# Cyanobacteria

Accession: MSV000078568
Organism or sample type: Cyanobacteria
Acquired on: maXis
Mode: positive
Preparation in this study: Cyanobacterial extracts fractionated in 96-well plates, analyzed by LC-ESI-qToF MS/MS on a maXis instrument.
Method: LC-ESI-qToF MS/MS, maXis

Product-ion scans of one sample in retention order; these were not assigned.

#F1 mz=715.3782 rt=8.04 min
M/Z = 111.0770, 134.0947, 163.1058, 197.0465, 198.0843, 247.0214, 280.0781, 291.1980, 299.1032, 321.9130, 330.1821, 357.1140, 369.0559, 386.1491, 509.2432, 545.6866, 634.4503, 643.3922, 644.3887, 645.3846, 647.4045, 649.7817, 670.6613, 679.3600, 704.8146, 710.3205, 711.4358, 713.2781
I(rel) = 52, 41, 37, 37, 40, 35, 43, 35, 36, 43, 35, 43, 37, 47, 52, 38, 36, 100, 40, 52, 43, 39, 38, 44, 36, 47, 35, 36

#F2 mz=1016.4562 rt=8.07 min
M/Z = 523.1302, 926.3831, 927.3849, 948.4246, 949.4291, 950.4269, 951.4359, 952.4324
I(rel) = 3, 10, 4, 100, 47, 28, 10, 5

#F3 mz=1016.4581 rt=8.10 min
M/Z = 416.2078, 579.1389, 606.1647, 607.1763, 611.1708, 926.3880, 927.3869, 948.4286, 949.4318, 950.4305, 951.4275, 952.4268, 970.4374, 1012.3978
I(rel) = 3, 5, 3, 4, 3, 10, 5, 100, 46, 23, 11, 5, 3, 4

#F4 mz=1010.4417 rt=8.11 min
M/Z = 517.0973, 519.1079, 545.1000, 546.1039, 547.1000, 557.1353, 573.1284, 575.1320, 577.1290, 578.1345, 579.1172, 605.1616, 606.1587, 607.1611, 633.1503, 745.2919, 747.2764, 792.2466, 920.3606, 921.3744, 926.3807, 948.4282, 949.4326, 950.4424, 951.4346, 964.4033, 965.3920, 988.3759
I(rel) = 10, 7, 49, 10, 11, 7, 14, 8, 21, 9, 8, 54, 22, 11, 8, 9, 10, 6, 28, 14, 11, 100, 22, 8, 6, 8, 9, 8

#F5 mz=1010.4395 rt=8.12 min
M/Z = 174.0568, 517.0980, 545.1002, 546.0963, 549.0820, 549.1193, 573.1349, 574.1465, 575.1353, 577.1257, 578.1265, 605.1583, 606.1633, 607.1588, 633.1523, 635.1584, 745.2786, 782.2968, 920.3621, 921.3611, 922.3660, 926.3845, 948.4265, 949.4308, 964.3953, 965.4020, 1006.3897, 1007.4836
I(rel) = 4, 5, 16, 6, 4, 4, 9, 5, 4, 15, 12, 31, 7, 7, 4, 5, 7, 3, 9, 5, 4, 10, 100, 18, 4, 6, 6, 4

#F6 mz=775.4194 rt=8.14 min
M/Z = 137.0958, 166.0835, 212.1065, 359.2079, 490.2498, 701.4307, 702.4451, 703.4426, 737.4094, 739.4039, 755.3887, 756.3691, 771.4913, 773.3906, 773.4919, 773.5668
I(rel) = 4, 3, 3, 3, 3, 10, 3, 3, 4, 4, 3, 4, 4, 100, 4, 3

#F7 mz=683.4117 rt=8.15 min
M/Z = 158.9642, 173.0941, 199.0068, 264.1046, 267.8926, 270.1418, 286.9543, 287.1971, 292.1189, 313.1353, 357.2830, 368.0851, 377.1854, 378.1806, 482.8438, 545.8628, 609.4282, 645.4116, 646.4153, 647.4063, 648.4099, 654.3450, 673.2645, 673.7671, 675.7886, 680.7595, 681.3868, 681.4888
I(rel) = 4, 4, 3, 4, 4, 3, 4, 3, 4, 3, 6, 5, 4, 3, 3, 4, 5, 34, 26, 20, 9, 4, 4, 4, 5, 4, 100, 5

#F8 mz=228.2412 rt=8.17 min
M/Z = 138.9642, 142.0856, 145.9260, 147.9744, 170.0908, 211.1155
I(rel) = 93, 100, 81, 100, 88, 98

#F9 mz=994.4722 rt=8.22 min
M/Z = 187.1494, 226.9509, 242.1002, 242.9216, 288.9129, 299.1474, 363.0276, 464.2297, 497.1703, 668.5075, 749.2153, 792.7694, 796.3262, 798.2651, 806.2418, 812.2943, 863.5398, 892.2872, 893.3855, 894.3215, 918.5532, 932.4246, 962.3823, 963.3989, 976.4082, 991.4462, 992.3853, 992.4465
I(rel) = 63, 54, 67, 66, 51, 54, 100, 61, 51, 55, 54, 51, 51, 53, 58, 53, 59, 70, 72, 75, 58, 51, 80, 61, 88, 66, 58, 54

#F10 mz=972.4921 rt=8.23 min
M/Z = 138.0903, 165.1203, 193.0961, 199.0344, 226.9487, 244.1266, 260.1281, 269.0436, 338.1780, 349.0468, 397.1571, 456.2113, 539.2147, 551.2043, 596.1970, 599.2466, 703.3084, 750.3215, 869.3491, 878.2763, 922.4473, 923.4370, 967.4504, 967.5919, 968.4379, 969.4357, 970.4446, 970.6347
I(rel) = 7, 7, 8, 7, 9, 10, 6, 8, 10, 7, 8, 7, 8, 8, 7, 13, 10, 7, 7, 7, 15, 12, 21, 9, 100, 89, 42, 10

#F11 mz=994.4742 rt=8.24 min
M/Z = 113.0596, 126.0556, 199.1081, 226.9556, 276.0326, 278.1529, 311.1700, 359.1555, 406.2606, 470.2491, 511.1584, 539.3358, 557.1556, 560.2040, 600.2775, 623.1562, 740.1844, 836.2657, 869.7696, 877.7648, 897.3195, 922.3770, 932.4368, 942.4992, 946.4811, 969.4393, 990.3785, 992.4397
I(rel) = 69, 84, 67, 100, 67, 59, 61, 64, 74, 76, 59, 63, 63, 59, 60, 59, 64, 63, 66, 61, 60, 60, 90, 73, 71, 60, 60, 96

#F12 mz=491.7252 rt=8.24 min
M/Z = 107.0840, 109.0994, 125.0810, 268.9624, 269.0571, 271.0719, 311.1103, 327.1153, 329.1198, 351.0172, 354.1415, 358.1115, 377.2913, 416.2905, 425.1162, 430.0589, 431.7197, 432.6921, 441.6639, 458.1825, 466.6837, 469.7012, 470.7024, 475.6945, 476.6801, 483.7092, 488.3132, 489.3669
I(rel) = 55, 55, 52, 55, 61, 54, 63, 76, 66, 100, 54, 54, 54, 74, 67, 60, 78, 56, 54, 65, 60, 63, 63, 56, 61, 54, 67, 55

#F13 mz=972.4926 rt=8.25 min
M/Z = 114.0352, 140.0527, 159.0773, 206.1595, 208.0987, 224.0433, 251.1772, 305.1746, 338.1864, 339.0397, 478.2457, 522.8063, 561.2361, 584.2166, 596.1738, 694.3234, 719.3200, 735.4055, 856.8926, 868.3204, 890.7080, 923.4329, 925.8923, 949.4338, 967.4512, 968.4413, 969.4388, 970.4337
I(rel) = 5, 5, 5, 6, 7, 7, 5, 6, 5, 5, 6, 6, 5, 7, 5, 6, 6, 5, 6, 6, 5, 9, 6, 5, 24, 100, 71, 31

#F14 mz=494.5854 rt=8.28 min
M/Z = 135.0113, 157.0405, 175.0084, 200.1035, 201.0478, 215.1982, 226.9540, 233.0240, 261.0539, 272.0821, 282.0869, 288.9239, 320.9389, 358.1566, 361.9256, 365.1511, 409.0776, 414.7934, 432.6796, 446.8110, 450.4026, 466.6694, 467.1855, 467.6846, 475.6725, 491.3022, 491.7144, 492.6947
I(rel) = 37, 41, 37, 48, 35, 49, 50, 39, 50, 43, 43, 47, 43, 36, 46, 43, 39, 39, 48, 35, 44, 49, 50, 100, 35, 50, 44, 41

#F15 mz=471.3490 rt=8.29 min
M/Z = 137.0306, 147.1184, 154.1185, 169.0695, 180.0439, 202.0817, 218.0804, 220.1118, 220.1604, 235.0332, 277.1079, 292.1188, 327.1545, 329.6576, 335.1586, 336.1642, 338.1628, 355.1193, 355.8585, 395.0183, 403.0052, 423.2588, 435.7481, 448.7225, 468.7262, 469.3123, 469.3642, 469.5396
I(rel) = 51, 53, 72, 59, 68, 61, 51, 67, 53, 58, 50, 57, 74, 62, 55, 64, 100, 63, 61, 53, 53, 70, 58, 58, 59, 58, 50, 63

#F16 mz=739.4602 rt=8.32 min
M/Z = 137.0898, 176.1527, 200.9515, 215.0548, 226.9479, 245.0698, 254.1633, 267.0949, 330.9089, 357.0834, 360.7219, 369.4416, 390.1598, 486.8885, 527.2822, 538.6788, 667.4797, 669.4598, 670.4747, 703.4515, 704.4548, 705.4543, 706.3032, 706.4554, 713.4897, 725.2655, 728.1950, 735.4712
I(rel) = 5, 5, 5, 5, 7, 5, 6, 5, 9, 6, 5, 7, 5, 5, 10, 5, 11, 5, 6, 100, 39, 54, 5, 14, 5, 6, 5, 7

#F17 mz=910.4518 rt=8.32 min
M/Z = 207.0031, 226.9494, 322.0200, 324.0030, 359.2152, 405.0890, 443.1482, 460.1465, 461.1531, 474.1653, 487.1664, 488.1660, 492.1765, 505.1731, 521.1309, 537.1974, 559.1744, 585.2329, 598.7511, 641.2645, 673.2882, 674.2880, 691.3022, 692.2985, 860.3672, 880.3966, 892.3953, 893.4062
I(rel) = 29, 55, 35, 34, 31, 36, 37, 100, 56, 34, 50, 39, 42, 67, 37, 73, 62, 30, 29, 45, 76, 38, 33, 38, 37, 33, 71, 31

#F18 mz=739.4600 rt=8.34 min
M/Z = 145.0593, 213.0593, 226.9523, 339.2593, 385.1850, 393.2167, 399.0993, 412.7769, 418.3393, 483.2068, 508.6995, 524.2813, 527.2949, 533.9456, 614.2842, 667.4670, 672.5382, 703.4499, 704.3703, 704.4546, 705.4469, 705.5512, 706.4493, 708.3835, 719.4279, 735.5229, 736.4522, 737.3094
I(rel) = 6, 7, 8, 7, 8, 6, 6, 6, 6, 6, 6, 7, 8, 6, 7, 11, 6, 100, 8, 51, 37, 6, 13, 6, 7, 9, 10, 8

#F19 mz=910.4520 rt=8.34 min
M/Z = 309.6794, 367.0337, 398.7296, 442.1453, 460.1498, 487.1641, 488.1676, 492.1845, 493.1838, 519.1918, 521.1276, 537.2042, 538.2031, 559.1840, 560.1752, 563.1940, 673.2841, 675.2742, 691.2985, 691.3212, 692.3400, 778.2963, 810.3307, 868.4251, 878.3773, 892.3810, 893.3855, 895.4058
I(rel) = 32, 49, 36, 46, 100, 57, 37, 73, 50, 38, 43, 34, 73, 40, 31, 34, 72, 38, 34, 49, 42, 36, 36, 31, 31, 55, 41, 49

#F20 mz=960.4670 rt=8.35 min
M/Z = 172.1318, 200.1005, 235.0363, 308.1437, 334.1974, 405.2860, 422.1132, 424.0782, 441.1032, 548.3022, 550.2006, 567.2538, 651.2482, 676.3062, 747.3158, 792.3218, 816.3500, 832.3788, 862.3303, 896.4603, 918.3834, 920.3813, 942.4250, 944.4263, 945.4213, 956.4494, 958.3223, 958.4692
I(rel) = 35, 38, 31, 31, 39, 41, 33, 30, 32, 35, 35, 33, 30, 34, 38, 33, 30, 31, 31, 30, 59, 100, 38, 32, 47, 60, 30, 44

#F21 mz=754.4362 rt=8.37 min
M/Z = 122.0983, 165.0719, 192.1371, 217.1263, 229.1903, 299.1613, 304.1404, 308.2451, 312.1219, 326.2429, 332.1408, 362.2246, 370.2330, 389.2038, 390.2120, 406.2141, 442.3121, 521.2765, 567.3477, 668.3937, 706.3624, 736.3903, 737.3998, 738.3955, 739.3944, 740.4130, 751.4402, 752.4335
I(rel) = 10, 10, 14, 9, 9, 12, 11, 14, 11, 12, 11, 12, 14, 14, 16, 18, 16, 14, 11, 10, 15, 100, 37, 32, 20, 12, 10, 9

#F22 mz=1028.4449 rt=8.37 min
M/Z = 136.0817, 255.1035, 299.2033, 446.3101, 457.2453, 494.5753, 589.4183, 598.1430, 604.3310, 610.1035, 623.2004, 634.3194, 637.1497, 640.1725, 753.2745, 886.7675, 926.4911, 960.4278, 984.3430, 985.3907, 986.3984, 1001.3757, 1007.9933, 1012.3384, 1025.3579, 1025.4515, 1026.4039, 1026.4586
I(rel) = 57, 57, 58, 59, 69, 55, 55, 80, 59, 59, 55, 58, 54, 70, 66, 55, 58, 77, 54, 58, 81, 73, 61, 59, 57, 68, 68, 100

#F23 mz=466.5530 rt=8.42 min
M/Z = 100.0245, 138.0062, 142.9932, 145.0089, 154.1185, 155.1257, 157.0004, 172.0252, 220.1135, 238.0421, 239.0332, 265.0433, 286.1019, 318.0889, 321.1489, 321.6520, 336.1613, 347.1606, 348.1997, 354.1747, 372.1974, 377.1671, 389.0561, 391.6534, 405.2218, 414.1851, 422.1089, 445.7215
I(rel) = 72, 67, 63, 63, 89, 70, 61, 80, 100, 59, 72, 63, 66, 61, 61, 67, 59, 70, 63, 75, 59, 61, 76, 78, 63, 64, 71, 68

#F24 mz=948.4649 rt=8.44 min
M/Z = 229.0970, 359.2269, 409.1981, 526.2200, 607.2851, 670.3363, 673.2865, 674.3047, 719.7988, 747.3141, 749.3523, 802.3254, 848.3398, 887.4294, 899.3986, 902.4157, 903.4300, 904.4139, 906.4041, 908.4518, 913.4311, 916.3851, 928.3932, 929.4184, 932.4512, 944.4572, 945.4518, 946.4123
I(rel) = 6, 6, 6, 9, 7, 6, 7, 8, 8, 11, 8, 6, 11, 7, 6, 59, 33, 26, 7, 6, 8, 7, 6, 6, 8, 18, 11, 100

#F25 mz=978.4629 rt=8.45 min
M/Z = 158.1147, 158.9643, 208.0699, 226.9486, 229.1211, 287.1973, 303.2686, 304.0801, 334.0011, 379.1606, 401.1816, 439.2035, 459.8708, 711.3655, 862.4649, 876.4321, 878.3383, 879.3131, 939.4521, 948.3857, 960.3904, 961.3978, 962.4056, 962.4734, 973.4584, 974.4922, 975.4702, 976.4382
I(rel) = 49, 95, 52, 96, 48, 61, 59, 52, 76, 57, 52, 56, 49, 49, 54, 62, 89, 78, 66, 50, 100, 59, 72, 57, 50, 100, 60, 72

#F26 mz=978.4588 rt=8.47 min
M/Z = 137.0911, 172.0247, 202.1043, 203.0674, 269.1057, 308.1680, 390.2267, 394.2077, 418.2576, 567.3198, 631.1849, 658.2706, 690.2639, 763.2834, 875.3180, 878.3249, 879.3313, 880.3138, 918.3931, 934.2914, 952.4548, 953.4175, 960.4081, 962.4088, 974.4961, 975.4394, 976.4373, 976.5436
I(rel) = 45, 42, 42, 45, 51, 54, 40, 44, 40, 48, 42, 41, 50, 67, 44, 98, 60, 44, 74, 55, 58, 47, 100, 46, 52, 65, 48, 56

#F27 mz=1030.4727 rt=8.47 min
M/Z = 940.3987, 941.4058, 962.4429, 963.4449, 964.4431, 965.4378, 966.4525
I(rel) = 9, 5, 100, 59, 26, 10, 4

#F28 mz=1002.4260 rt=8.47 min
M/Z = 488.2069, 493.1534, 524.1352, 542.1813, 543.1564, 713.2388, 714.2297, 726.2667, 737.2459, 769.2432, 771.2515, 787.2644, 788.2539, 832.1906, 870.2429, 872.2878, 902.3330, 903.3378, 940.3989, 952.3480, 953.3310, 966.3641, 967.3469, 984.3634, 985.3745, 986.3676, 987.3669, 989.3658
I(rel) = 38, 75, 45, 38, 40, 71, 46, 48, 41, 79, 50, 77, 72, 62, 44, 47, 61, 43, 51, 52, 48, 40, 38, 100, 57, 67, 61, 49

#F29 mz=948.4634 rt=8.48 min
M/Z = 361.1601, 382.1756, 411.1978, 423.1295, 480.1620, 523.2156, 555.2324, 556.2330, 557.2261, 579.2209, 661.3100, 679.3029, 693.3204, 710.3235, 711.3387, 774.2914, 811.3478, 813.3354, 876.4105, 894.4266, 895.4315, 926.4509, 930.4237, 935.4111, 943.4609, 944.4604, 945.4605, 946.4591
I(rel) = 4, 4, 5, 4, 4, 4, 5, 6, 5, 4, 5, 7, 4, 4, 5, 11, 5, 6, 6, 8, 7, 13, 4, 4, 13, 100, 57, 15

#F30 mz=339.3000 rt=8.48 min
M/Z = 211.0979, 226.0822, 320.3112, 337.2313
I(rel) = 49, 52, 66, 100

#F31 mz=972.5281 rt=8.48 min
M/Z = 211.1529, 213.1008, 226.9479, 301.0610, 313.2796, 322.1661, 385.0894, 407.2635, 423.8812, 438.1942, 442.1611, 450.3174, 512.3506, 517.1688, 540.2459, 542.2369, 546.1090, 737.3648, 808.2267, 836.4256, 875.4299, 890.4631, 906.4330, 935.3989, 957.6010, 968.4435, 969.4543, 970.4577
I(rel) = 55, 40, 41, 42, 48, 39, 39, 42, 43, 37, 37, 40, 42, 40, 70, 37, 49, 41, 43, 39, 38, 38, 56, 40, 43, 100, 98, 50

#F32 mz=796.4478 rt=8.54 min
M/Z = 116.0653, 193.1571, 234.1467, 259.1342, 292.1631, 301.1234, 334.2014, 339.2836, 368.2569, 374.1621, 463.1371, 469.2220, 555.2775, 563.2857, 629.3016, 640.2782, 746.3688, 747.8109, 748.3834, 749.3795, 751.4946, 777.3329, 778.4056, 779.4067, 780.3989, 781.4052, 782.3939, 793.5208
I(rel) = 6, 6, 22, 6, 7, 9, 8, 9, 9, 6, 6, 6, 7, 9, 7, 6, 11, 6, 6, 6, 9, 6, 100, 50, 55, 15, 8, 7

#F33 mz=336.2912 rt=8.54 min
M/Z = 130.9990, 171.0238, 178.1262, 178.1847, 185.0291, 216.1449, 263.1480, 283.2075, 299.2185, 314.7540, 316.2564, 317.2991, 318.3055, 322.1734, 325.2602, 334.2374
I(rel) = 100, 49, 61, 64, 46, 67, 46, 50, 32, 49, 58, 70, 64, 59, 72, 46

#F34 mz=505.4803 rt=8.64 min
M/Z = 152.0697, 184.9020, 242.9312, 254.1382, 262.9125, 288.9185, 297.2781, 301.2237, 304.0663, 357.1477, 369.1743, 373.0967, 374.9443, 385.1796, 390.1682, 421.1325, 427.2262, 435.2001, 461.3530, 467.2799, 481.7338, 486.9637, 499.2099, 500.8655, 502.3365, 502.3732, 503.3444, 503.8140
I(rel) = 62, 88, 70, 76, 64, 97, 68, 80, 62, 71, 68, 67, 67, 65, 62, 73, 64, 62, 67, 85, 62, 83, 83, 65, 71, 80, 100, 76

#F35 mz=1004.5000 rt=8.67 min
M/Z = 154.1203, 284.1864, 377.1711, 387.2438, 388.0028, 392.0929, 405.2615, 406.2698, 409.1977, 411.1960, 440.0907, 469.0933, 485.1050, 522.1698, 526.2148, 542.1910, 554.1990, 572.2070, 573.2151, 599.2159, 739.2951, 771.3195, 872.3298, 937.4315, 955.4233, 969.4343, 986.4429, 987.4684
I(rel) = 18, 21, 23, 21, 16, 15, 31, 21, 21, 20, 34, 16, 17, 33, 17, 15, 22, 100, 33, 15, 15, 23, 15, 15, 22, 18, 19, 22

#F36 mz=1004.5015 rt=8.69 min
M/Z = 136.0231, 359.1565, 377.1685, 378.1750, 402.0410, 405.2550, 406.2646, 409.1938, 440.0866, 455.2726, 474.1703, 522.1738, 524.2036, 540.1830, 541.1904, 550.1589, 554.1954, 555.1975, 572.2079, 573.2078, 600.2158, 617.2321, 677.3224, 771.3274, 954.4290, 968.4255, 986.4404, 988.4458
I(rel) = 28, 52, 29, 21, 22, 29, 22, 64, 23, 20, 25, 50, 45, 34, 29, 27, 19, 29, 100, 32, 27, 50, 20, 21, 38, 21, 26, 20

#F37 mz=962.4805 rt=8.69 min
M/Z = 172.1318, 226.9446, 266.1104, 352.2148, 424.8918, 463.0258, 523.1926, 528.2094, 533.2145, 563.2789, 564.7773, 621.3782, 635.2971, 673.2848, 749.3497, 792.2657, 816.3613, 895.7928, 898.4039, 900.4355, 916.4271, 917.4296, 918.4292, 919.4370, 930.4133, 946.0393, 960.4166, 960.5656
I(rel) = 10, 12, 11, 11, 12, 13, 11, 19, 11, 11, 12, 11, 12, 26, 11, 14, 15, 13, 11, 14, 46, 36, 11, 19, 13, 11, 100, 16

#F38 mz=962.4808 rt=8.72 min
M/Z = 123.1185, 127.1145, 186.9588, 252.1396, 273.1231, 359.1564, 425.3081, 444.2558, 457.2064, 471.3449, 508.8694, 525.0830, 562.3717, 595.9149, 660.2939, 729.3766, 747.3191, 748.2890, 786.2986, 862.3934, 863.3288, 898.7966, 916.4456, 917.4351, 920.4960, 946.4555, 959.5043, 960.4238
I(rel) = 46, 38, 43, 44, 36, 41, 52, 41, 41, 41, 38, 40, 44, 48, 41, 39, 79, 37, 41, 37, 38, 38, 100, 97, 43, 38, 39, 100

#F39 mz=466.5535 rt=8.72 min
M/Z = 123.1115, 165.1612, 172.0324, 174.1140, 193.0380, 231.0347, 242.2828, 243.2907, 248.1671, 307.1694, 317.1380, 318.1915, 338.1527, 339.2882, 354.1182, 365.3101, 372.3583, 379.1483, 387.2990, 392.1119, 397.2521, 398.8981, 410.0836, 418.2084, 447.4792, 463.2737, 464.2252, 464.8128
I(rel) = 83, 58, 83, 54, 54, 78, 77, 58, 60, 77, 58, 69, 65, 60, 66, 100, 63, 58, 55, 68, 68, 82, 57, 55, 62, 71, 71, 62

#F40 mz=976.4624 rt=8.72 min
M/Z = 121.1017, 167.0748, 226.9508, 228.9520, 362.9225, 381.1235, 409.1853, 420.2215, 466.6855, 498.9078, 511.2562, 558.3059, 612.2676, 613.3219, 631.3245, 748.2237, 748.3288, 842.3239, 886.4267, 928.6599, 929.9218, 930.4136, 930.5228, 948.5313, 958.4150, 972.4818, 974.3140, 974.6094
I(rel) = 50, 38, 40, 38, 62, 41, 45, 37, 59, 41, 37, 42, 43, 37, 46, 44, 56, 38, 100, 40, 44, 54, 42, 39, 41, 43, 47, 38

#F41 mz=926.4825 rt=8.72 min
M/Z = 163.1492, 281.0676, 288.9365, 297.1438, 369.1205, 410.2005, 539.0942, 553.2151, 573.1927, 615.6703, 657.2989, 673.2776, 691.3253, 724.2615, 792.3230, 874.3745, 876.3931, 877.4241, 878.4062, 880.4484, 890.3912, 893.4072, 906.4208, 908.4203, 910.4789, 922.0162, 923.0053, 924.4241
I(rel) = 22, 12, 11, 15, 12, 12, 11, 16, 14, 12, 15, 18, 12, 12, 12, 14, 13, 13, 21, 12, 13, 15, 32, 19, 14, 41, 26, 100

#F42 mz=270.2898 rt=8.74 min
M/Z = 105.1300, 131.0034, 158.9565, 179.1422, 205.8820, 212.9903, 234.0150, 248.1514, 249.1588, 251.1924, 261.1981
I(rel) = 64, 100, 80, 64, 70, 64, 91, 70, 93, 80, 88

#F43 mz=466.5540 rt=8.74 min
M/Z = 107.0611, 158.0519, 184.8882, 199.1442, 201.1292, 214.2528, 221.1240, 239.2718, 240.8815, 305.0662, 317.0990, 327.0930, 379.2918, 380.1372, 388.0946, 388.1455, 413.3386, 423.3127, 424.2376, 429.3649, 432.0745, 433.0763, 436.7038, 437.6776, 447.4437, 461.2155, 463.7758, 464.2853
I(rel) = 96, 71, 79, 80, 91, 84, 100, 75, 70, 64, 62, 64, 66, 71, 64, 100, 68, 68, 66, 64, 70, 64, 71, 95, 64, 70, 87, 66

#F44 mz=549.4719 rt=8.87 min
M/Z = 141.0697, 151.0019, 158.9594, 195.0901, 235.1372, 280.8947, 284.0457, 304.0977, 342.9170, 351.1440, 380.1631, 386.0787, 421.2348, 431.8189, 454.9844, 462.1970, 463.1290, 482.0748, 493.2691, 500.0865, 503.2605, 512.3334, 516.4230, 546.3563, 547.3677, 547.8553
I(rel) = 65, 49, 62, 52, 68, 55, 72, 67, 58, 100, 52, 67, 52, 65, 52, 41, 65, 58, 74, 58, 57, 57, 54, 59, 86, 54

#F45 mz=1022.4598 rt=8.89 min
M/Z = 155.9944, 168.0022, 173.0231, 238.0910, 277.0778, 288.9195, 359.1656, 360.1622, 391.2252, 391.2462, 392.2617, 393.2517, 409.1981, 410.2068, 444.2264, 476.2011, 518.0830, 526.2556, 554.1382, 572.1574, 604.1789, 649.2020, 785.3104, 836.9373, 852.2289, 927.3844, 1005.4042, 1010.4512
I(rel) = 36, 31, 44, 31, 41, 48, 48, 37, 44, 50, 48, 31, 79, 100, 33, 38, 48, 41, 33, 34, 63, 32, 36, 37, 43, 37, 46, 41

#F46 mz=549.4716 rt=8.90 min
M/Z = 153.0847, 186.0835, 194.0458, 229.9469, 241.0020, 243.0610, 252.9271, 306.1025, 335.6830, 338.2661, 351.7401, 373.3152, 381.2322, 383.1971, 410.1964, 414.6546, 421.2420, 439.3362, 464.2422, 469.1351, 476.2054, 495.3920, 520.3188, 531.4046, 531.4551, 543.7623, 546.4109, 547.4135
I(rel) = 82, 63, 91, 68, 77, 81, 75, 86, 100, 77, 75, 67, 98, 75, 67, 79, 75, 61, 63, 72, 67, 84, 91, 65, 74, 61, 74, 68

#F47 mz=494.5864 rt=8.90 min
M/Z = 99.1207, 139.0320, 156.9479, 225.1613, 226.9566, 234.1641, 262.1542, 288.9249, 318.7917, 322.2551, 338.8703, 356.9205, 365.2910, 401.7831, 406.1714, 431.1729, 436.0301, 437.2330, 449.2449, 463.2736, 466.7328, 473.4428, 474.4437, 489.0996, 492.3048, 492.5492
I(rel) = 33, 45, 39, 47, 33, 52, 35, 100, 38, 35, 36, 43, 36, 43, 33, 46, 43, 37, 46, 40, 42, 39, 39, 38, 82, 73

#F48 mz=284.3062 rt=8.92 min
M/Z = 96.1005, 97.1001, 111.0772, 169.1599, 178.0437, 186.1856, 199.8783, 200.2016, 200.9091, 201.1631, 252.7626
I(rel) = 60, 72, 73, 58, 50, 100, 40, 63, 54, 56, 49

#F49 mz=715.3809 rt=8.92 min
M/Z = 158.9640, 169.1237, 195.1370, 207.1433, 221.0263, 266.0810, 308.9335, 311.1483, 316.1110, 352.1248, 354.2981, 355.2353, 371.1496, 387.2716, 391.1273, 397.2085, 428.0997, 512.2558, 524.7365, 592.1701, 609.4785, 679.3703, 680.3762, 681.3677, 682.3716, 683.3681, 703.3926, 711.3432
I(rel) = 8, 8, 8, 9, 9, 8, 9, 8, 8, 8, 8, 8, 9, 8, 8, 8, 10, 8, 9, 9, 9, 100, 29, 85, 15, 15, 8, 8

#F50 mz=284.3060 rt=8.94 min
M/Z = 90.9732, 97.0984, 102.0713, 102.0873, 109.0975, 113.0575, 114.0884, 115.0748, 129.0935, 139.1173, 159.8439, 161.1323, 165.1616, 167.1292, 171.7901, 177.1079, 186.9919, 198.2217, 199.1615, 211.8595, 212.1928, 213.1884, 214.2154, 221.2192, 237.7754, 244.1365, 246.1526, 256.1858
I(rel) = 71, 61, 83, 77, 63, 60, 69, 74, 61, 61, 60, 66, 66, 100, 60, 66, 64, 70, 64, 64, 69, 67, 80, 60, 70, 63, 69, 69

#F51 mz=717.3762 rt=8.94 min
M/Z = 107.0840, 146.0632, 166.0914, 174.9400, 226.9521, 235.1238, 239.0877, 289.0962, 311.1034, 348.1817, 349.1368, 354.2502, 373.9086, 387.1120, 452.3774, 485.0291, 557.7008, 566.9037, 678.2960, 679.3714, 679.5665, 680.3708, 681.3695, 682.3720, 683.3663, 684.3712, 684.4349, 715.3461
I(rel) = 4, 3, 4, 3, 4, 3, 4, 4, 4, 4, 4, 4, 3, 4, 4, 4, 5, 3, 4, 100, 3, 33, 53, 20, 14, 6, 4, 68
